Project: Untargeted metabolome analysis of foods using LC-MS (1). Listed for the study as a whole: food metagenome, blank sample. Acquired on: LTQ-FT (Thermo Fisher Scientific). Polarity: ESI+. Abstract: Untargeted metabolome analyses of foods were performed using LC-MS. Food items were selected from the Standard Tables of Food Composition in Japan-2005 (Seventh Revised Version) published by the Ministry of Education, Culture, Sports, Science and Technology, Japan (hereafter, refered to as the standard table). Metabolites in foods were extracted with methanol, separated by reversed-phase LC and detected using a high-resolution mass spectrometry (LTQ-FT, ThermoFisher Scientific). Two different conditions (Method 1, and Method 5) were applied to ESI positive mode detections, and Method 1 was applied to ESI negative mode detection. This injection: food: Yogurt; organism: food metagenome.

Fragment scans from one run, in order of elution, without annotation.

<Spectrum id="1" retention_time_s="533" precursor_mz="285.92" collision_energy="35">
<Mz>109.982 121.965 125.030 129.138 130.026 146.908 202.232 231.057 235.290 242.921 249.250 251.155 251.867 253.062 254.097 255.146 260.111 260.850 266.144 271.259 274.714 279.733</Mz>
<h>11 4 2 3 9 11 17 11 22 3 3 100 17 4 47 10 7 9 9 3 21 22</h>
</Spectrum>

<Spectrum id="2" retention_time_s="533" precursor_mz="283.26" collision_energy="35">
<Mz>95.092 108.904 110.929 120.950 123.018 133.102 153.049 176.916 213.197 223.256 227.144 237.142 247.181 265.205 265.920</Mz>
<h>6 10 5 9 16 5 26 6 11 26 8 13 36 100 8</h>
</Spectrum>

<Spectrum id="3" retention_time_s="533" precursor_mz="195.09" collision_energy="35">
<Mz>89.052 124.033 137.921 150.971 154.019 163.116 177.080</Mz>
<h>11 3 100 13 25 17 4</h>
</Spectrum>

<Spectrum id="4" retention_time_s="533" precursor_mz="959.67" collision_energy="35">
<Mz>871.111 920.305</Mz>
<h>71 100</h>
</Spectrum>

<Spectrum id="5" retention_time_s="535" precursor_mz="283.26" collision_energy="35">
<Mz>94.972 106.888 125.080 128.940 133.103 134.939 136.877 148.851 151.071 155.022 163.183 164.939 195.173 205.029 209.086 211.206 239.061 241.815 247.275 253.208 265.296 277.336</Mz>
<h>5 3 8 7 24 8 4 7 5 5 6 9 7 11 10 4 7 40 37 6 100 14</h>
</Spectrum>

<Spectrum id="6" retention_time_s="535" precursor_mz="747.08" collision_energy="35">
<Mz>532.717 685.641</Mz>
<h>20 100</h>
</Spectrum>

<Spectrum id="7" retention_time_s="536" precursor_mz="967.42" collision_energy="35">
<Mz>952.981</Mz>
<h>100</h>
</Spectrum>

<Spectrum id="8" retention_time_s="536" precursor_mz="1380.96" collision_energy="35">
<Mz>1151.292</Mz>
<h>100</h>
</Spectrum>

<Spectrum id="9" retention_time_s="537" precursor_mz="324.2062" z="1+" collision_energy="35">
<Mz>212.165 268.176</Mz>
<h>3 100</h>
</Spectrum>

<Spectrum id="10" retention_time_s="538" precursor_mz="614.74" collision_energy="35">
<Mz>543.054 587.292 605.283 606.992</Mz>
<h>73 100 95 49</h>
</Spectrum>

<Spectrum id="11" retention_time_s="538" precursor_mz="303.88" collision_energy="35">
<Mz>218.921 262.892 280.720 283.295 291.681 292.360</Mz>
<h>4 100 21 9 2 3</h>
</Spectrum>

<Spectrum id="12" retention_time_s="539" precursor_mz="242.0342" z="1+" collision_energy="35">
<Mz>200.923 213.836 223.156</Mz>
<h>100 3 2</h>
</Spectrum>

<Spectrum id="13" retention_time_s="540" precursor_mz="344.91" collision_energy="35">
<Mz>245.105 273.243 322.063 323.760 328.370 338.950</Mz>
<h>18 16 21 77 23 100</h>
</Spectrum>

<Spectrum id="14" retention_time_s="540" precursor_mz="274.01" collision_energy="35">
<Mz>95.016 134.852 169.848 174.886 187.978 226.113 228.217 230.127 233.053 245.758 250.783 253.098 255.802 257.281</Mz>
<h>15 9 6 7 16 27 15 49 100 26 13 6 9 8</h>
</Spectrum>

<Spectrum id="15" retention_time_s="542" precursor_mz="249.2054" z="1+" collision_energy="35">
<Mz>114.855 173.052 174.986 193.120 203.126 231.064</Mz>
<h>17 100 13 1 8 15</h>
</Spectrum>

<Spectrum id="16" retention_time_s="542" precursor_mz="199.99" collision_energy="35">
<Mz>158.885 181.964</Mz>
<h>100 8</h>
</Spectrum>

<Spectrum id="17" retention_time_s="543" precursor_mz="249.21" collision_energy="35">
<Mz>101.066 117.044 122.917 173.034 175.004 191.211 231.217</Mz>
<h>7 17 8 100 5 12 6</h>
</Spectrum>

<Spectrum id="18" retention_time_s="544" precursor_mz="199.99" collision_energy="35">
<Mz>107.991 140.162 158.987 164.146 176.885 182.166</Mz>
<h>1 1 100 1 4 3</h>
</Spectrum>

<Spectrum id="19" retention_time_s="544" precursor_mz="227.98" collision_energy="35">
<Mz>95.134 128.019 141.906 168.859 183.906 186.917 191.218 207.150 207.921 210.144 211.091</Mz>
<h>2 1 1 2 1 100 1 3 2 2 1</h>
</Spectrum>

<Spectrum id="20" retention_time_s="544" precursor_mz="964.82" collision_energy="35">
<Mz>819.706 882.401 920.714</Mz>
<h>51 100 71</h>
</Spectrum>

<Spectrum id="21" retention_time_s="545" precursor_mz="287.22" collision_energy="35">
<Mz>174.800 199.132 206.241 213.109 214.770 217.136 222.949 225.092 229.934 231.056 234.836 236.020 238.230 241.078 246.192 252.197 254.260 255.286 266.225 267.222 269.123 277.972</Mz>
<h>9 17 6 6 18 17 10 10 21 7 17 17 5 6 11 7 14 19 6 30 29 100</h>
</Spectrum>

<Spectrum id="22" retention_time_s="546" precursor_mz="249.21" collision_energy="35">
<Mz>114.887 172.888 173.850 175.097 190.878 193.009 203.148 204.831 207.898 231.032 231.889 242.972</Mz>
<h>31 100 3 11 3 1 9 1 1 10 2 4</h>
</Spectrum>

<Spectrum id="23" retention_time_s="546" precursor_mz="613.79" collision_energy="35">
<Mz>283.184 371.079 567.124 586.584 599.591</Mz>
<h>32 23 42 30 100</h>
</Spectrum>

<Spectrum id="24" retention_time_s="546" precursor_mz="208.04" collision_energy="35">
<Mz>133.043 134.056 144.840 152.124 166.104 167.061 180.069 189.916 191.879</Mz>
<h>22 16 20 9 6 57 10 20 100</h>
</Spectrum>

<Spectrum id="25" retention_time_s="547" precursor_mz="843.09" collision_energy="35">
<Mz>313.788 385.461 711.738 788.569 828.699</Mz>
<h>8 14 23 13 100</h>
</Spectrum>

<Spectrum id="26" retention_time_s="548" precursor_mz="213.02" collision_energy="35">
<Mz>166.794 192.182 195.022</Mz>
<h>100 5 10</h>
</Spectrum>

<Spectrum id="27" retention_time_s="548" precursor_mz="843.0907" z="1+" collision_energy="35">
<Mz>708.743 819.874 833.360</Mz>
<h>56 50 100</h>
</Spectrum>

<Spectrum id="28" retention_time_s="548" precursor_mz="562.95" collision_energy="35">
<Mz>277.086 340.742 447.700 454.991 466.836 516.823 544.551 545.246 546.355 555.320</Mz>
<h>15 21 97 25 37 37 15 60 38 100</h>
</Spectrum>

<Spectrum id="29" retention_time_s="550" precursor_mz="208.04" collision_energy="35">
<Mz>94.958 123.105 134.044 149.066 152.140 163.976 166.977 172.857 178.181 185.051 190.104 191.024 195.162</Mz>
<h>5 2 12 5 35 9 100 4 10 17 24 7 5</h>
</Spectrum>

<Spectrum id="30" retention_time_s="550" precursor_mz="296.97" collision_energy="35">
<Mz>251.174 255.818 279.266 281.181 291.135</Mz>
<h>3 100 4 2 1</h>
</Spectrum>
